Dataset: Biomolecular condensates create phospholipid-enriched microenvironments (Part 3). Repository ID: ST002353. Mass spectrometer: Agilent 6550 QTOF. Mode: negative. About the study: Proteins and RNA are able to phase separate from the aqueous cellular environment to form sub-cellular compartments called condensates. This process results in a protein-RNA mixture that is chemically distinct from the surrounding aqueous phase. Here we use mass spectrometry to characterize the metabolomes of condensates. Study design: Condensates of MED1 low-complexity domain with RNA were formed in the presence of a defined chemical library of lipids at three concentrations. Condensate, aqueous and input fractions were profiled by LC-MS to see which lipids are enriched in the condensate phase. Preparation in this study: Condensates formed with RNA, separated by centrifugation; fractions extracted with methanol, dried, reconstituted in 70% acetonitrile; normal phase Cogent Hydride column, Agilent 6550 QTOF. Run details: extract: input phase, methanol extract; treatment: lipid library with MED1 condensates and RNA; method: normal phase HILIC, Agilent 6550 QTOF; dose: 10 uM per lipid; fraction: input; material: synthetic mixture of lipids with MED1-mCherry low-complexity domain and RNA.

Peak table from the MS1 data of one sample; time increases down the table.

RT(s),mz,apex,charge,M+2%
494,256.236,3.9e4,-,-
494,241.217,3.7e4,-,-
494,264.967,2.4e4,-,-
494,308.999,1.7e4,-,-
494,313.971,1.6e4,-,-
494,176.999,1.0e4,-,-
495,142.996,1.2e4,-,-
496,1035.994,1.7e4,-,-
496,183.003,1.5e4,-,-
497,136.993,2.4e4,-,-
497,297.279,1.9e4,-,-
497,185.155,1.8e4,-,-
497,228.205,1.4e4,-,-
497,227.131,1.2e4,-,-
498,351.220,4.2e4,-,-
498,94.981,2.8e4,-,-
498,211.134,2.2e4,-,-
498,220.940,1.8e4,-,-
498,225.010,1.6e4,-,-
498,434.861,1.3e4,-,-
498,143.074,1.2e4,-,-
499,209.015,2.7e4,-,-
499,165.023,2.0e4,-,-
500,287.953,3.8e4,-,-
500,251.006,1.7e4,-,-
500,374.017,1.3e4,-,-
500,262.955,1.2e4,-,-
500,121.030,1.2e4,-,-
500,187.069,1.1e4,-,-
500,308.188,1.1e4,-,-
500,278.184,1.0e4,-,-
501,141.017,3.7e4,-,-
501,60.993,3.4e4,-,-
501,170.992,2.2e4,-,-
501,267.014,1.5e4,-,-
501,210.933,1.5e4,-,-
501,371.868,1.3e4,-,-
501,215.066,1.2e4,-,-
501,311.295,1.1e4,-,-
501,307.156,1.1e4,-,-
